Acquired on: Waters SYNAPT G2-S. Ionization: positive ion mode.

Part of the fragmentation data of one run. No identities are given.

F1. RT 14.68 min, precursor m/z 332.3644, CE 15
                 mass    Relative intensity
-------------------------------------------
              50.9282                     6
              51.0647                     3
              60.0742                     4
              66.9939                     8
              91.0622                    14
              94.9929                    10
             115.9316                    12
             137.0698                     4
             141.8900                     5
             158.0954                     6
             176.9780                    11
             204.0262                     9
             227.8442                    10
             232.2473                     5
             240.2928                    39
             241.2985                     8
             242.8855                     5
             332.3646                   100

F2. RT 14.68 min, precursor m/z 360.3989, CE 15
                 mass    Relative intensity
-------------------------------------------
              91.0626                    12
              92.0666                     3
             109.1118                     2
             136.1270                     2
             184.2242                     3
             186.1159                     2
             218.1029                     2
             268.3255                    43
             268.9910                     2
             269.0101                     2
             269.3334                     5
             295.3690                     2
             310.7478                     2
             340.1743                     2
             342.0442                     2
             360.3971                   100

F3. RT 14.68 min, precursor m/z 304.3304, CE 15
                 mass    Relative intensity
-------------------------------------------
              65.0434                     5
              91.0631                    51
             174.0851                     4
             178.8901                     5
             195.8190                    18
             198.9369                     5
             207.0858                     6
             212.2558                    22
             212.2601                    51
             212.8316                     4
             213.2614                    28
             214.2017                     5
             218.1007                     6
             225.7959                     4
             239.8782                    10
             259.2970                    11
             261.1494                     4
             304.3311                   100

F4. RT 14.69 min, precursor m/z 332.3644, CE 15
                 mass    Relative intensity
-------------------------------------------
              58.0713                     3
              91.0626                    27
             240.2924                    62
             241.2959                    11
             332.3645                   100

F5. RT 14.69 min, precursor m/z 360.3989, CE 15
                 mass    Relative intensity
-------------------------------------------
              91.0624                     6
              92.0664                     4
              97.1097                     4
             110.1050                     2
             167.9787                     2
             202.7671                     2
             212.2575                     5
             233.1909                     2
             248.7180                     6
             268.3260                    50
             269.3306                     2
             287.7121                     3
             287.7991                     3
             310.1181                     4
             318.2003                     2
             360.3989                   100

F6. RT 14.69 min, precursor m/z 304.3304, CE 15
                 mass    Relative intensity
-------------------------------------------
              58.0700                     6
              91.0630                    64
              92.0671                     4
             137.1192                     6
             139.1022                    12
             156.1884                     4
             178.1431                     5
             193.1884                     4
             210.9574                     5
             212.2578                    66
             213.2610                    10
             218.9462                     5
             230.2728                     5
             233.1708                     7
             240.8376                     5
             241.1813                     4
             265.0044                     5
             304.3326                   100

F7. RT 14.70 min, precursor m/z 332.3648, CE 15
                 mass    Relative intensity
-------------------------------------------
              57.0584                     4
              61.9039                     5
              65.0733                     4
              74.9347                     4
              91.0626                    21
             106.0368                     3
             117.9201                     3
             133.9487                     4
             148.9813                     3
             149.1428                     8
             178.8262                     6
             187.0175                     4
             218.8416                     4
             240.2930                    58
             241.2969                     9
             249.7398                     3
             305.9677                     5
             332.3653                   100

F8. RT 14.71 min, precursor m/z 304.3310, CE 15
                 mass    Relative intensity
-------------------------------------------
              91.0623                    36
             133.0798                     4
             137.0823                     7
             145.1175                     6
             155.1010                     6
             160.9942                     7
             174.1054                     5
             212.2566                    90
             213.2620                    12
             217.1069                     6
             222.9771                     5
             230.1734                     7
             230.2671                    14
             262.2665                    23
             265.0496                     4
             290.0545                     4
             290.2476                     4
             304.3295                   100

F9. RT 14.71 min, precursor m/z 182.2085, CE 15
                 mass    Relative intensity
-------------------------------------------
              54.7736                    27
              57.4831                    42
              64.7845                    21
              64.8148                    23
              65.4160                    59
              82.8360                    48
              93.0665                    38
              94.7696                    22
             125.2680                    33
             147.0421                   100
             182.2066                    42

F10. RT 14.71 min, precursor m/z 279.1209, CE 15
                 mass    Relative intensity
-------------------------------------------
             111.0565                    51
             128.0747                    10
             129.0820                    13
             134.9558                     8
             171.0498                    14
             173.0719                    14
             181.0019                    11
             190.1782                     8
             192.1593                     8
             201.0665                   100
             202.0633                    11
             202.0697                    14
             203.1256                     8
             218.8963                    72
             220.0819                     9
             254.9250                     8
             276.2143                     7
             279.1203                    63

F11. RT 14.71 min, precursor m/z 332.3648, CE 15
                 mass    Relative intensity
-------------------------------------------
              91.0627                    22
             240.2926                    53
             241.2963                    15
             332.3649                   100

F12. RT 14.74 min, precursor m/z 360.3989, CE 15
                 mass    Relative intensity
-------------------------------------------
              84.0892                     2
              91.0627                    18
             116.0781                     2
             154.1028                     4
             160.9274                     3
             171.0758                     2
             191.1348                     2
             199.1629                     2
             268.3277                    48
             268.8115                     4
             269.3313                     8
             270.2645                     3
             360.3981                   100

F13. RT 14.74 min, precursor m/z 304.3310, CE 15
                 mass    Relative intensity
-------------------------------------------
              91.0630                    39
             121.0758                     9
             161.1240                     8
             189.1280                    11
             195.0674                     4
             202.9086                     5
             212.2564                    83
             212.2639                    10
             213.2607                    17
             214.2615                     4
             236.1438                     7
             253.1822                     6
             277.1970                     5
             290.1992                     5
             304.3307                   100

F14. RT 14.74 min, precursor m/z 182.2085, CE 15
                 mass    Relative intensity
-------------------------------------------
             100.1235                    62
             144.9534                    79
             151.0936                    83
             152.0741                    88
             155.0757                    96
             168.0956                   100

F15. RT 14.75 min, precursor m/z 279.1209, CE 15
                 mass    Relative intensity
-------------------------------------------
              77.0447                     8
             125.0277                     4
             133.0313                     7
             148.0881                     5
             152.0825                     5
             154.0927                     7
             173.0662                     6
             173.0702                    15
             183.0541                     4
             185.1479                     5
             196.1288                     6
             201.0658                   100
             202.0660                    10
             202.0710                    32
             218.1963                     4
             245.9391                     6
             279.1209                    75

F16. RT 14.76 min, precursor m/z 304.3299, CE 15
                 mass    Relative intensity
-------------------------------------------
              84.0919                     4
              91.0623                    30
              92.0674                     5
              93.0675                     6
              98.1027                     5
             158.0956                     4
             162.1091                     5
             212.2593                    57
             213.2617                    11
             229.8151                     5
             230.2706                     8
             245.7622                    11
             249.8427                     7
             259.8443                     5
             276.1609                    27
             283.1770                     4
             299.2382                     4
             304.3317                   100

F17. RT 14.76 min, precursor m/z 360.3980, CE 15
                 mass    Relative intensity
-------------------------------------------
              91.0630                    21
             151.9884                     7
             177.0927                     1
             182.1747                     2
             190.8780                     1
             200.1198                     2
             206.9416                    19
             211.1572                     2
             225.9777                     1
             227.2398                     1
             236.1874                     3
             268.3267                    31
             269.3325                    14
             270.2697                     1
             270.3347                     2
             301.3557                     7
             356.2368                     2
             360.3994                   100

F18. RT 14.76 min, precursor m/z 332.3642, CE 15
                 mass    Relative intensity
-------------------------------------------
              86.8700                     4
              91.0624                    17
             240.2919                    49
             241.2967                     6
             332.3641                   100

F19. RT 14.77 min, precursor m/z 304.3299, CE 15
                 mass    Relative intensity
-------------------------------------------
              58.0727                     7
              91.0624                    21
              92.0675                     5
             176.1577                     3
             183.1657                     3
             183.1909                    12
             192.7823                     5
             198.9366                     9
             203.1609                     3
             212.2567                    72
             213.2652                     3
             231.2090                     4
             258.1464                     4
             271.2016                     4
             272.2266                     3
             276.1877                     5
             292.1342                     6
             304.3293                   100

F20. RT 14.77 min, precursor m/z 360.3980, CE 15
                 mass    Relative intensity
-------------------------------------------
              58.0714                     4
              91.0630                    34
             112.1232                     3
             147.1300                     4
             198.9335                     3
             268.3253                    68
             269.3287                    18
             278.1822                     3
             306.1964                     8
             345.2729                     5
             347.3487                     5
             350.6602                     3
             360.3979                   100

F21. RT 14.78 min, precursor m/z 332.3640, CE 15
                 mass    Relative intensity
-------------------------------------------
              53.9228                     5
              54.9914                     5
              80.9671                     3
              81.8999                     4
              87.9606                     3
              91.0628                    17
             106.9965                     9
             134.9366                     6
             157.9900                     4
             169.1224                     5
             232.7774                     5
             240.2917                    54
             241.2968                    10
             247.0118                     5
             286.0434                    11
             312.9757                     4
             319.9878                     5
             332.3639                   100

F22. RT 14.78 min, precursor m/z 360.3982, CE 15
                 mass    Relative intensity
-------------------------------------------
              91.0620                    21
              91.8747                    11
             146.1096                     2
             208.1318                     3
             219.8233                    12
             250.0812                     4
             268.3261                    60
             269.3251                     7
             269.3314                    10
             298.0633                     2
             360.3968                   100

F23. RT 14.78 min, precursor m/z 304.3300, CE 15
                 mass    Relative intensity
-------------------------------------------
              70.0726                     5
              79.0613                     6
              80.0566                     6
              85.0601                     5
              91.0626                    38
             114.1142                     8
             148.1300                     7
             153.0566                     5
             163.0027                     5
             199.9515                     7
             204.1542                     8
             212.2550                    23
             212.2600                   100
             213.2631                    35
             215.1624                     5
             245.2251                     6
             247.1340                     5
             304.3306                    87

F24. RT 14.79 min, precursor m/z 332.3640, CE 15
                 mass    Relative intensity
-------------------------------------------
              91.0626                    18
              92.0661                     5
             240.2920                    50
             241.2952                     8
             241.2997                     3
             332.3636                   100

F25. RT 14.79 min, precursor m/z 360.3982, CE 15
                 mass    Relative intensity
-------------------------------------------
              91.0634                    28
             139.9271                     5
             268.3268                    59
             268.7033                     3
             269.3292                     7
             270.3330                     3
             317.8244                     3
             360.3983                   100

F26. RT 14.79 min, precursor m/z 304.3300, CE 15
                 mass    Relative intensity
-------------------------------------------
              91.0629                    40
             108.0797                     3
             112.1209                     4
             132.0805                     2
             136.1224                     3
             148.1274                     3
             168.1269                     4
             170.1131                     3
             192.9947                     2
             212.2570                    44
             213.2628                     5
             225.9547                     3
             229.1961                     2
             230.1177                     4
             267.0333                     6
             291.2762                     5
             295.9503                     6
             304.3307                   100

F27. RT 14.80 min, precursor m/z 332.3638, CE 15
                 mass    Relative intensity
-------------------------------------------
              55.9714                     5
              66.9012                     3
              72.0646                     4
              91.0626                    14
              92.0655                     4
             101.9986                     5
             106.1274                     4
             111.1094                     5
             115.9358                     4
             160.1908                     3
             171.9345                     5
             188.8211                     3
             209.8413                     3
             240.2923                    54
             241.2966                     9
             263.1979                     3
             329.9712                     4
             332.3636                   100

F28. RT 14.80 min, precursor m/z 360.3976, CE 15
                 mass    Relative intensity
-------------------------------------------
              91.0597                     8
              91.0633                     7
             133.9470                     2
             142.1353                     2
             158.1897                     2
             163.1441                     2
             179.0842                     4
             188.1220                     8
             189.1406                     2
             256.9128                     4
             268.3276                    34
             268.9010                     2
             269.3329                     9
             304.0576                     2
             324.9681                     2
             325.0791                     1
             346.2695                     2
             360.3978                   100

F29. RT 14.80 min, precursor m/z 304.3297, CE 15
                 mass    Relative intensity
-------------------------------------------
              79.0612                     5
              91.0629                    47
              94.0750                     6
             135.0924                     4
             148.1107                     5
             164.1305                     4
             173.1143                     3
             185.0724                     4
             204.1988                     3
             212.2520                    13
             212.2590                    63
             213.2610                    21
             253.1813                     7
             264.8839                     4
             277.1643                     4
             294.8894                    25
             299.7603                     8
             304.3301                   100

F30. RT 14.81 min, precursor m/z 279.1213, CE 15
                 mass    Relative intensity
-------------------------------------------
              97.0856                     6
             128.0723                    10
             145.0339                    12
             154.0906                     4
             163.9921                     5
             171.0506                     8
             173.0661                    10
             173.0709                    11
             174.0712                     8
             201.0654                   100
             202.0718                    17
             218.9362                     4
             256.2831                     7
             266.0449                     8
             279.1200                    48

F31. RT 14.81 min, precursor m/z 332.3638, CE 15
                 mass    Relative intensity
-------------------------------------------
              91.0624                    26
             240.2927                    68
             241.2949                    12
             313.2509                     5
             332.3643                   100

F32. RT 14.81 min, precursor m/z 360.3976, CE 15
                 mass    Relative intensity
-------------------------------------------
              91.0622                    23
             112.1232                     2
             136.1227                     4
             205.1564                     6
             244.1932                     2
             255.2054                     2
             268.3277                    51
             269.3322                    11
             308.0702                     4
             328.2633                     3
             360.3980                   100

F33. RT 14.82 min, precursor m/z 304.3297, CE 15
                 mass    Relative intensity
-------------------------------------------
              58.0699                     5
              91.0612                    58
              96.0900                     6
             119.0978                    10
             128.0760                     5
             134.0751                     5
             143.1030                     7
             191.1005                     7
             212.2592                   100
             213.2630                     9
             232.2517                     5
             295.2904                     5
             304.3297                    87

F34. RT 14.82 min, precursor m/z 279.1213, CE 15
                 mass    Relative intensity
-------------------------------------------
             102.0648                     6
             130.0859                     9
             134.0350                     7
             153.1184                     8
             171.0559                     6
             173.0700                    28
             183.0482                     6
             183.0548                     9
             197.1403                     9
             200.9298                     6
             201.0623                    65
             201.0692                    37
             202.0698                    25
             219.9324                     5
             243.1183                    11
             265.1221                     5
             272.7052                    14
             279.1210                   100

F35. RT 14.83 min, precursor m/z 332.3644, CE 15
                 mass    Relative intensity
-------------------------------------------
              76.9293                     2
              91.0626                    19
             111.9681                     5
             240.2925                    57
             241.2948                    10
             332.3640                   100

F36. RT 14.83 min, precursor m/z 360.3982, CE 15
                 mass    Relative intensity
-------------------------------------------
              69.9891                     2
              70.9301                     2
              91.0622                    12
              92.0675                     2
             130.1541                     2
             257.2312                     2
             268.3263                    48
             269.3280                    13
             270.2122                     2
             270.3307                     2
             286.3344                     3
             360.3977                   100

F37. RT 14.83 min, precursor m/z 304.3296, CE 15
                 mass    Relative intensity
-------------------------------------------
              72.0356                     4
              91.0621                    38
             105.0798                     5
             121.0854                     4
             143.1004                     3
             144.0798                     4
             162.1187                     3
             175.1364                     4
             177.8263                     5
             194.8993                     4
             212.2563                    47
             214.2687                     6
             252.0275                     5
             269.0849                     5
             271.1782                     4
             277.7805                     4
             281.1852                     4
             304.3293                   100

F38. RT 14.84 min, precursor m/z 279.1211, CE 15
                 mass    Relative intensity
-------------------------------------------
             121.0876                     5
             128.0726                     5
             146.0692                    10
             171.0500                    16
             173.0672                    25
             174.2003                     4
             183.0526                    15
             185.0674                     9
             188.1249                     5
             201.0663                   100
             202.0704                     7
             235.2009                     4
             263.2111                     5
             279.1204                    64

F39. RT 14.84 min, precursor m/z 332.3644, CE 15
                 mass    Relative intensity
-------------------------------------------
              91.0628                    21
             240.2928                    49
             241.2947                    14
             242.3005                     2
             332.3641                   100

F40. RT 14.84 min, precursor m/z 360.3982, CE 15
                 mass    Relative intensity
-------------------------------------------
              91.0615                     7
             128.0813                     2
             135.1137                     1
             250.2437                     2
             268.3266                    29
             269.3257                     5
             269.3342                     4
             317.1403                     1
             340.7006                     2
             344.0376                     1
             349.9063                     1
             360.3979                   100

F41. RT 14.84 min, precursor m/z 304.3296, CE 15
                 mass    Relative intensity
-------------------------------------------
              91.0628                    32
             122.9682                     3
             168.0592                     3
             192.0939                     2
             210.9763                     5
             212.2583                    53
             212.9731                     3
             213.2611                    10
             270.2119                     5
             287.2077                     5
             290.2587                     5
             297.1852                     3
             304.3302                   100

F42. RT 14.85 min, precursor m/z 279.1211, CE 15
                 mass    Relative intensity
-------------------------------------------
             129.0828                     9
             141.0851                     5
             154.0919                     6
             165.0855                     9
             171.0507                     4
             171.0600                     4
             173.0688                     7
             183.0561                     9
             201.0660                   100
             202.0678                    19
             221.1870                     5
             262.2440                    10
             266.1411                     5
             279.1194                    58

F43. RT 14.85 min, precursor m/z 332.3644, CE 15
                 mass    Relative intensity
-------------------------------------------
              66.9664                     3
              78.0835                     4
              91.0624                    26
             122.9050                     2
             123.9833                     3
             140.9167                     5
             146.0757                     5
             153.8529                     9
             160.0689                     5
             237.9431                     4
             240.2928                    43
             241.2949                    16
             254.2431                     3
             307.8271                     4
             309.9416                     6
             315.6858                     5
             318.1609                     2
             332.3636                   100

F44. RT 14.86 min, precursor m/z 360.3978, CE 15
                 mass    Relative intensity
-------------------------------------------
              91.0632                    12
              92.0658                     6
              93.0694                     3
              96.0547                     2
             198.0743                     2
             200.1198                     3
             240.1509                     2
             255.1741                     2
             258.2145                     3
             265.1560                     5
             268.3254                    41
             268.3317                    16
             269.3278                     9
             270.3313                     2
             275.1333                     2
             318.3068                     2
             340.0582                     2
             360.3978                   100

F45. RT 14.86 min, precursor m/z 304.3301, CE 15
                 mass    Relative intensity
-------------------------------------------
              58.0712                    14
              91.0625                    35
              92.0662                    18
             105.0803                     6
             124.0598                     5
             132.0534                     4
             163.0055                     4
             188.1618                     6
             212.2575                    77
             213.2589                     4
             216.9582                     5
             226.1844                     6
             226.7966                     9
             244.1340                     4
             248.1079                    13
             260.9046                    10
             278.9736                    10
             304.3297                   100

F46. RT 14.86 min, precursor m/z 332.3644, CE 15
                 mass    Relative intensity
-------------------------------------------
              91.0625                    19
             240.2924                    54
             241.2961                    13
             332.3643                   100

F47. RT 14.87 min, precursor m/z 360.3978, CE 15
                 mass    Relative intensity
-------------------------------------------
              91.0622                    12
             130.1024                     2
             204.8739                     4
             249.7932                     1
             253.9975                     2
             268.3252                    37
             269.3289                     9
             269.3345                     2
             360.3987                   100

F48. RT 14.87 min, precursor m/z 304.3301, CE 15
                 mass    Relative intensity
-------------------------------------------
              91.0622                    21
              91.1052                     3
             165.1412                     2
             173.1461                     3
             175.1421                     7
             186.9516                     2
             209.7959                     3
             210.9574                     3
             212.2575                    42
             213.2559                     5
             213.2616                     9
             226.9570                     2
             248.1408                     6
             253.0352                     4
             271.8511                     4
             287.2577                     2
             290.0828                     2
             304.3282                   100

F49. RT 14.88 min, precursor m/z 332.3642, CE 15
                 mass    Relative intensity
-------------------------------------------
              58.0797                     3
              62.9427                     3
              91.0622                    20
             135.0303                     3
             189.9460                     6
             233.8890                     3
             240.2927                    60
             241.2951                    10
             332.3641                   100

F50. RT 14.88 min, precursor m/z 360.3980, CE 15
                 mass    Relative intensity
-------------------------------------------
              58.0700                     2
              91.0626                    18
             128.0823                     3
             216.0963                     2
             268.3264                    56
             269.3314                    17
             271.2760                     3
             275.1592                     6
             287.6899                     6
             287.7369                     5
             303.1851                     3
             360.3978                   100

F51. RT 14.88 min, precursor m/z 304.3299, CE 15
                 mass    Relative intensity
-------------------------------------------
              58.0690                     6
             110.9642                     4
             175.1421                     5
             195.1261                    77
             198.9417                     6
             200.1119                     5
             202.1371                    14
             212.2576                    99
             213.2606                     8
             230.2764                     6
             235.1503                     5
             274.2493                     5
             304.3299                   100

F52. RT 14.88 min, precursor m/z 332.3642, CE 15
                 mass    Relative intensity
-------------------------------------------
              91.0628                    22
             240.2928                    56
             241.2961                     7
             270.9653                     4
             332.3645                   100

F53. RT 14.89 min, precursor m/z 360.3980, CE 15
                 mass    Relative intensity
-------------------------------------------
              91.0626                    13
             268.3254                    43
             269.3287                     8
             360.3979                   100

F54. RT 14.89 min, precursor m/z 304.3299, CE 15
                 mass    Relative intensity
-------------------------------------------
              91.0631                    24
              92.0659                     9
             147.1155                     2
             178.0284                    13
             180.0960                     3
             212.2574                    53
             213.2607                    18
             220.1000                     3
             224.9767                     3
             246.1014                     3
             270.9910                     3
             276.0968                     5
             289.1494                     3
             304.3295                   100

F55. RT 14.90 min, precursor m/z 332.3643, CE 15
                 mass    Relative intensity
-------------------------------------------
              58.9347                     4
              91.0625                    25
              95.0378                     8
             158.9563                     4
             240.2924                    67
             241.2956                    19
             272.0728                     4
             323.7890                     3
             332.3642                   100

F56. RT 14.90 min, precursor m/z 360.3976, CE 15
                 mass    Relative intensity
-------------------------------------------
              91.0624                     8
             121.0438                     4
             128.0845                     2
             203.9256                     5
             241.0938                     2
             265.8702                     3
             268.2613                     2
             268.3277                    44
             269.3307                    12
             280.6978                     2
             360.3971                   100

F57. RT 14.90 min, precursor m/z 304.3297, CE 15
                 mass    Relative intensity
-------------------------------------------
              91.0618                    34
              97.0168                     5
             135.0808                     8
             143.1668                     6
             212.2574                   100
             242.1843                     5
             294.7258                    18
             298.3578                     6

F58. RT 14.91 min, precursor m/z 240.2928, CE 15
                 mass    Relative intensity
-------------------------------------------
             124.0890                     8
             133.1091                     5
             143.1004                     7
             151.0170                    12
             163.0055                    10
             194.1140                    14
             198.0297                    11
             199.0846                    10
             199.1139                    14
             210.1279                    11
             240.2910                   100

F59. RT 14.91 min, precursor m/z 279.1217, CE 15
                 mass    Relative intensity
-------------------------------------------
              62.9951                     5
              95.0121                     8
             128.0746                     7
             129.0809                     6
             134.1082                     7
             149.0826                     6
             158.1259                    11
             171.0516                     6
             173.0672                    23
             201.0659                    88
             202.0670                    15
             202.1557                     6
             209.1485                     9
             246.2146                     8
             247.1673                     9
             260.2311                     5
             265.0440                     6
             279.1217                   100

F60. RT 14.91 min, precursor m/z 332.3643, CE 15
                 mass    Relative intensity
-------------------------------------------
              91.0624                    17
             240.2928                    53
             241.2963                    10
             332.3639                   100
